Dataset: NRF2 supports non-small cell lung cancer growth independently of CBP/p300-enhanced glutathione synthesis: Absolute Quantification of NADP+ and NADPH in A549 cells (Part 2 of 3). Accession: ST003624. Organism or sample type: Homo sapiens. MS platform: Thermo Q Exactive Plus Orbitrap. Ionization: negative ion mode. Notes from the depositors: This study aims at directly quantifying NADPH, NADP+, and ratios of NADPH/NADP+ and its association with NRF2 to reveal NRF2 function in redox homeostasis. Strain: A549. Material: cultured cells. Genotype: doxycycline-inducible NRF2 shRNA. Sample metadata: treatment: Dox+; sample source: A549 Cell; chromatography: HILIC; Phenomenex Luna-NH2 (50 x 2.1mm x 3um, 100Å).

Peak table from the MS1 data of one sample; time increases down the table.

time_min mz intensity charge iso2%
2.17 129.056 8.0e4 - -
2.17 76.970 3.4e5 - -
2.18 241.060 4.2e5 - -
2.18 210.932 1.9e5 - -
2.19 132.982 1.1e6 - -
2.19 73.030 5.2e5 - -
2.20 359.015 2.2e5 - -
2.20 203.023 4.1e5 - -
2.21 94.981 1.1e6 - -
2.21 143.021 4.5e5 - -
2.21 208.935 4.2e5 - -
2.21 76.970 4.2e5 - -
2.21 128.036 1.8e5 - -
2.21 155.947 1.1e6 - -
2.21 135.971 7.2e5 - -
2.21 274.087 3.3e5 - -
2.21 99.007 2.9e5 - -
2.21 240.099 2.0e5 1 -
2.21 196.109 1.5e5 - -
2.21 80.965 8.5e4 - -
2.22 172.081 2.1e5 - -
2.23 318.077 8.0e5 - -
2.23 216.980 6.4e4 - -
2.24 61.021 8.5e4 - -
2.24 128.036 1.5e5 - -
2.24 177.964 7.5e4 - -
2.25 84.951 8.3e5 - -
2.25 135.971 6.6e5 - -
2.25 94.981 1.1e6 - -
2.26 61.021 8.1e4 - -
2.27 256.919 7.7e4 - -
2.28 61.021 9.9e4 - -
2.28 496.988 8.7e4 - -
2.28 270.926 1.6e5 - -
2.29 172.081 2.0e5 - -
2.29 140.012 1.3e5 - -
2.29 154.943 8.7e4 - -
2.29 78.959 3.4e5 - -
2.29 421.002 9.1e4 - -
2.30 155.947 1.1e6 - -
2.30 76.970 3.7e5 - -
2.32 235.953 1.1e5 - -
2.33 155.947 1.1e6 - -
2.34 94.981 1.1e6 - -
2.34 65.015 8.9e5 - -
2.34 78.959 3.9e5 - -
2.34 76.970 3.8e5 - -
2.34 99.007 3.5e5 - -
2.34 306.059 9.7e4 - -
2.35 78.959 3.4e5 - -
2.35 172.950 6.3e4 - -
2.35 236.031 6.3e4 - -
2.36 216.983 8.2e4 - -
2.36 84.951 7.3e5 - -
2.36 235.182 1.8e5 - -
2.38 175.043 1.8e6 - -
2.38 96.977 4.1e5 - -
2.39 132.982 8.7e5 - -
2.39 154.028 4.3e5 - -
2.40 76.970 4.2e5 - -
2.40 286.912 8.8e4 - -
2.40 78.966 8.6e4 - -
2.41 60.020 6.2e4 - -
2.42 155.947 1.2e6 - -
2.42 621.003 8.3e4 - -
2.42 175.043 1.7e6 - -
2.42 94.981 1.1e6 - -
2.44 172.082 1.6e5 - -
2.44 98.972 1.1e5 - -
2.44 95.981 7.1e4 - -
2.46 175.043 1.7e6 - -
2.46 65.015 7.6e5 - -
2.47 155.947 1.3e6 - -
2.48 84.951 6.5e5 - -
2.48 345.016 6.2e4 - -
2.48 61.021 7.5e4 - -
2.48 568.977 6.3e4 - -
2.50 144.046 6.5e4 - -
2.51 155.947 1.2e6 - -
2.52 94.981 1.1e6 - -
2.52 132.982 7.0e5 - -
2.52 172.081 1.5e5 - -
2.53 172.950 6.4e4 - -
2.54 76.970 3.5e5 - -
2.55 61.021 8.5e4 - -
2.55 172.966 6.3e4 - -
2.56 155.002 3.0e5 - -
2.57 155.947 1.4e6 - -
2.57 154.954 8.3e4 - -
2.57 73.030 5.0e5 - -
2.59 89.025 3.3e5 - -
2.59 94.981 9.9e5 - -
2.59 132.982 6.1e5 - -
2.59 76.970 3.4e5 - -
2.60 82.954 1.8e6 - -
2.60 84.951 6.1e5 - -
2.61 175.043 1.6e6 - -
2.61 155.947 1.5e6 - -
2.62 141.012 3.7e5 - -
2.62 172.081 1.4e5 - -
2.63 172.081 1.4e5 - -
2.65 173.958 1.0e6 - -
2.66 82.954 1.8e6 - -
2.66 76.970 3.7e5 - -
2.66 99.007 3.3e5 - -
2.66 94.981 1.2e6 - -
2.66 132.982 6.5e5 1 -
2.66 84.951 6.3e5 - -
2.69 65.015 3.9e5 - -
2.71 82.954 1.8e6 - -
2.71 132.982 6.3e5 - -
2.71 175.043 1.9e6 - -
2.71 156.991 1.2e6 - -
2.72 94.981 1.2e6 - -
2.72 84.951 6.1e5 - -
2.72 73.030 5.2e5 1 -
2.72 76.970 3.7e5 - -
2.72 155.002 3.1e5 - -
2.72 156.057 1.7e6 - -
2.73 141.026 1.0e5 - -
2.73 154.954 8.8e4 - -
2.74 172.081 1.3e5 - -
2.74 172.082 1.1e5 - -
2.76 82.954 1.6e6 - -
2.76 154.942 1.1e5 - -
2.76 132.982 6.1e5 - -
2.77 172.950 7.9e4 - -
2.77 76.970 3.5e5 - -
2.77 141.012 3.4e5 - -
2.78 82.954 1.6e6 - -
2.78 155.947 1.5e6 - -
2.79 133.015 2.7e5 - -
2.83 73.030 5.3e5 - -
2.83 65.015 4.0e5 - -
2.83 217.014 3.3e5 - -
2.83 189.052 1.5e5 - -
2.83 203.068 8.1e4 - -
2.84 155.947 1.5e6 - -
2.84 132.982 5.6e5 - -
2.85 76.970 3.3e5 - -
2.86 175.043 1.5e6 - -
2.86 73.030 5.3e5 - -
2.86 84.951 5.1e5 - -
2.86 485.313 1.0e5 - -
2.88 155.947 1.6e6 - -
2.88 545.016 1.1e5 - -
2.89 175.043 1.5e6 - -
2.89 115.004 3.4e5 - -
2.90 85.030 1.5e5 - -
2.90 155.947 1.6e6 - -
2.90 156.991 1.0e6 - -
2.90 133.015 3.1e5 - -
2.90 234.983 7.1e4 - -
2.91 175.043 1.5e6 - -
2.91 76.970 3.6e5 - -
2.91 218.963 3.5e5 - -
2.92 73.030 5.0e5 - -
2.93 318.076 8.6e4 - -
2.95 94.981 1.1e6 - -
2.95 61.021 7.3e4 - -
2.96 175.043 1.5e6 - -
2.96 292.946 3.5e5 - -
2.96 329.031 1.3e5 - -
2.96 293.891 8.6e4 - -
2.96 172.951 8.5e4 - -
2.96 234.922 3.2e5 - -
2.96 89.025 3.1e5 - -
2.96 157.944 6.7e4 - -
2.97 65.015 3.5e5 - -
2.97 71.014 2.4e5 - -
2.98 156.991 8.7e5 - -
2.98 73.030 5.1e5 - -
2.98 84.951 4.6e5 - -
2.99 94.981 1.1e6 - -
2.99 292.892 3.9e5 - -
2.99 310.902 2.0e5 - -
2.99 310.957 9.4e4 - -
2.99 233.078 8.5e4 - -
2.99 132.982 4.8e5 - -
2.99 112.986 1.9e5 - -
2.99 370.869 8.3e4 - -
3.00 96.970 2.0e5 - -
3.00 214.914 9.6e4 - -
3.01 65.015 2.9e5 - -
3.01 214.969 7.8e4 - -
3.01 133.015 9.7e5 - -
3.01 263.009 1.1e5 - -
3.02 84.951 4.3e5 - -
3.02 130.051 2.9e5 - -
3.02 233.978 2.4e5 - -
3.02 73.030 5.5e5 - -
3.02 302.099 6.9e4 - -
3.03 155.947 1.8e6 - -
3.03 156.944 1.2e6 - -
3.03 232.011 7.6e5 1 -
3.03 233.924 4.9e5 - -
3.03 96.970 4.7e5 1 -
3.03 307.997 2.9e5 - -
3.03 314.014 1.3e5 - -
3.03 390.000 1.3e5 - -
